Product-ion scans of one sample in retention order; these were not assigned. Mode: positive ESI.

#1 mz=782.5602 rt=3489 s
strong (>30%): 641.698
medium (5-30%): 184.024 599.647 640.978 723.621

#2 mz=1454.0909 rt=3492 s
strong (>30%): 392.378 702.653 752.701
medium (5-30%): 361.352 364.409 561.653 611.673 734.782 952.985 974.952
weak (<5%): 339.372 719.766 735.872

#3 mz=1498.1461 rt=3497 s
strong (>30%): 604.678 718.769 744.740 748.671 780.748
medium (5-30%): 485.436 628.933 629.701 721.889 734.805 737.562 740.855 750.792 754.615 756.668 758.856 764.843 770.745 782.903 840.714 886.572 899.628 936.724 950.087 969.990 1257.939 1454.019 1466.196 1480.323

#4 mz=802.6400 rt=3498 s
strong (>30%): 184.027 418.390 744.833
medium (5-30%): 185.080 385.395 661.760 743.872 758.655 759.719 784.835
weak (<5%): 186.138 743.141

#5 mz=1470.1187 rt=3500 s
strong (>30%): 599.660 873.507
medium (5-30%): 541.371 577.668 581.200 597.842 719.832 721.995 735.816 737.246 748.667 750.625 752.829 760.554 842.576 872.056 876.240 975.638 1107.270 1109.840 1411.307
weak (<5%): 764.478

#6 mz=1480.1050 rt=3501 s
strong (>30%): 718.765 719.795 720.726 734.698 735.683 736.782 744.788 745.728 746.816 760.726 761.702 762.741
medium (5-30%): 733.849 748.792 749.799 750.813 758.875 759.867 774.798 775.768 776.875 859.595 902.812 919.909 927.974 943.850 944.875 1421.325
weak (<5%): 732.878 860.761 917.837 945.821

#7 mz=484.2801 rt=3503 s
strong (>30%): 287.251 441.338
medium (5-30%): 269.250 330.356 466.410
weak (<5%): 154.950 259.262

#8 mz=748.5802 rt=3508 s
strong (>30%): 184.020
medium (5-30%): 184.982 185.994

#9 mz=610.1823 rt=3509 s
strong (>30%): 355.070
medium (5-30%): 149.045 221.084 239.095 281.051 285.009 299.061 400.984 415.037
weak (<5%): 266.999 418.995 489.055

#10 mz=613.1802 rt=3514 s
strong (>30%): 355.143 356.159 357.151 358.148
medium (5-30%): 277.235 283.101 307.355 308.343 580.244 594.707
weak (<5%): 151.136 163.062 221.193 269.130 281.101 282.098 284.119 372.211 373.207 374.178 595.599 596.301

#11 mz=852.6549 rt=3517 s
strong (>30%): 184.073
medium (5-30%): 185.077 262.050 669.414
weak (<5%): 242.092 322.185 383.108 407.899 443.152 450.407 472.272 573.895 626.239 750.365 809.888 838.719

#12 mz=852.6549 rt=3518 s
strong (>30%): 721.699 793.628 794.717
medium (5-30%): 184.003 262.049 389.244 488.523 629.711 669.787 670.568 711.582 720.785 735.676 792.566 834.855 835.896
weak (<5%): 184.906 522.339 579.751 588.665 653.892 754.499 768.861 795.457 817.552

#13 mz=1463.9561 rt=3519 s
strong (>30%): 718.705 719.760 720.735 744.741 745.753
medium (5-30%): 733.758 734.835 746.741 758.711 759.808 927.755 1405.382
weak (<5%): 732.783 901.984 903.855 928.878

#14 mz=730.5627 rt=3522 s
strong (>30%): 184.073 337.274 338.277 339.280
medium (5-30%): 294.314 295.320 392.292 393.296 394.297
weak (<5%): 712.555

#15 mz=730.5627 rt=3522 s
strong (>30%): 392.372 393.335 394.312
medium (5-30%): 337.298 338.289 339.296 589.611 712.663
weak (<5%): 391.337 711.703

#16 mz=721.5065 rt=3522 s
strong (>30%): 184.040
medium (5-30%): 185.025 580.694 581.682 598.672
weak (<5%): 186.002

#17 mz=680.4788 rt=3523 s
strong (>30%): 644.835 662.794
medium (5-30%): 311.346 622.608 663.693
weak (<5%): 535.809 557.839 624.623

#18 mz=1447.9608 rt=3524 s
strong (>30%): 579.696 597.654 877.996 1013.946 1167.970 1185.955 1214.209 1350.234 1430.179
medium (5-30%): 337.387 392.484 599.624 720.803 728.746 751.705 841.965 859.950 877.151 916.022 934.025 971.055 1013.092 1032.076 1093.910 1111.889 1149.958 1185.282 1196.317 1213.312 1294.276 1429.290
weak (<5%): 596.782 615.754 733.625 905.859 1031.450

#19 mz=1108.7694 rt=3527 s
strong (>30%): 604.699 1090.913
medium (5-30%): 498.436 622.804 766.753 928.929 946.823
weak (<5%): 264.317 586.745

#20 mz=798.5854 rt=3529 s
strong (>30%): 184.073
medium (5-30%): 185.077 186.078
weak (<5%): 125.000

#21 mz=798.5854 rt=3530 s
strong (>30%): 183.989 656.684 657.669
medium (5-30%): 184.992 186.009 528.480 529.460 655.655 738.638 739.620 755.659
weak (<5%): 527.506 614.716

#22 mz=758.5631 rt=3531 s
strong (>30%): 184.017 633.630
medium (5-30%): 617.657 634.625
weak (<5%): 616.666 698.622

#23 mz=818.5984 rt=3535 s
strong (>30%): 184.016 677.669 758.674 759.660 775.643
medium (5-30%): 550.427 633.683 695.610 757.748
weak (<5%): 508.441 635.669

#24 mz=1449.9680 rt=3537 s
strong (>30%): 1169.990 1216.226 1352.255 1432.170
medium (5-30%): 563.662 597.616 598.639 599.702 600.705 605.759 606.699 607.685 703.719 704.705 746.481 747.611 843.822 861.859 877.969 878.875 879.996 935.986 1013.952 1014.896 1015.799 1095.879 1113.936 1167.799 1168.962 1186.830 1187.934 1198.246 1215.194 1295.265 1296.083 1431.306

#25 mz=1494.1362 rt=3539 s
strong (>30%): 605.673 606.688 607.689 720.641 734.791 746.759 747.739 748.811
medium (5-30%): 735.728 745.712 749.883 760.100 760.772 761.953 762.906 774.782 871.754 917.787 918.851 1435.435 1476.111
weak (<5%): 733.854 775.806 776.756 789.584 846.121

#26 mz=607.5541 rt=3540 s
strong (>30%): 265.225 266.231 267.221 268.261
medium (5-30%): 135.016 137.021 149.036 151.100 163.056 165.147 247.223 248.222 249.219 250.263 321.340 322.312 323.294 532.616 533.616 551.466
weak (<5%): 136.053 150.154 152.125 153.053 166.145 269.304 324.363 326.361 531.715 550.627

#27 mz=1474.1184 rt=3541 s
strong (>30%): 605.764 728.784 746.751
medium (5-30%): 599.746 625.753 748.528 873.080 874.729 875.977 911.880 942.031 997.006 1017.062 1240.324 1456.400
weak (<5%): 337.246 496.436 587.862 601.702 606.384 718.898 771.806 822.580 853.749 955.050 961.074 1032.035 1185.677 1333.077 1372.232 1442.209

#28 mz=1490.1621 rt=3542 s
strong (>30%): 744.770 745.780 746.800
medium (5-30%): 720.802 758.880 759.824 760.845 770.789 927.845 929.977 1431.319

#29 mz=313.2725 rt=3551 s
strong (>30%): 239.227 257.291
medium (5-30%): 81.037 95.046 97.101 109.131 111.133 123.020 125.124 137.123 295.296
weak (<5%): 221.278

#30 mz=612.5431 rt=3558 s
strong (>30%): 277.290 314.372 315.342 357.212 577.698 595.646
medium (5-30%): 179.192 283.320 285.312 295.362 307.350 308.333 313.330 338.378 339.360 355.249 356.262 358.287 520.810 576.732 594.699
weak (<5%): 135.117 161.085 171.162 221.151 259.302 333.390 341.342 575.727

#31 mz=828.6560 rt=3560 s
strong (>30%): 605.731 768.752 769.733
medium (5-30%): 184.075 309.371 444.506 488.316 490.555 546.473 563.634 645.740 687.815 725.715 770.857 785.814 810.960 811.684
weak (<5%): 218.139 462.503 505.558 542.012 588.677 629.798 704.781 777.010

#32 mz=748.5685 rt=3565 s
strong (>30%): 184.017 607.669
medium (5-30%): 185.010 605.688 606.714
weak (<5%): 624.651

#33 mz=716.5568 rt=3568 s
strong (>30%): 378.368
medium (5-30%): 339.363 698.712
weak (<5%): 392.365

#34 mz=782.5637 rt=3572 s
strong (>30%): 183.997 627.624 722.672 723.612
medium (5-30%): 599.613 640.746 641.703
weak (<5%): 394.356 598.646

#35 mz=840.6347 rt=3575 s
strong (>30%): 184.040 781.696
medium (5-30%): 185.022 655.766 717.563
weak (<5%): 186.015 393.342

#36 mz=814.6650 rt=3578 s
strong (>30%): 183.976
medium (5-30%): 184.978 186.011 795.782 796.800
weak (<5%): 629.610 754.725 755.619

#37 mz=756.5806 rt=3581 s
strong (>30%): 184.073 364.292
medium (5-30%): 146.982 363.289 365.295 393.296 573.484 697.475
weak (<5%): 392.293 551.503

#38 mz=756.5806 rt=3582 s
strong (>30%): 364.371 392.396 393.392 394.373
medium (5-30%): 184.029 363.362 365.354 615.712 697.643 737.724 738.768

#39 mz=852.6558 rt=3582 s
strong (>30%): 184.073
medium (5-30%): 185.077 198.089 266.064 292.131 490.364 711.446
weak (<5%): 200.224 284.184 307.299 403.969 669.484

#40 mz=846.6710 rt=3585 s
strong (>30%): 183.976 661.724 705.728 787.637 788.747
medium (5-30%): 479.384 526.441 660.707 786.766 803.607 828.839
weak (<5%): 184.854 478.478 562.430 704.064 723.612 771.917 810.791 818.541

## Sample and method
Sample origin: Papio anubis
Instrument: LTQ Orbitrap Velos (Thermo Scientific)
Preparation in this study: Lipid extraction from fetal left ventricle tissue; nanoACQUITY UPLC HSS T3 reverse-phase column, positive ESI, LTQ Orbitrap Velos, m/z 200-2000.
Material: fetal cardiac tissue
Study: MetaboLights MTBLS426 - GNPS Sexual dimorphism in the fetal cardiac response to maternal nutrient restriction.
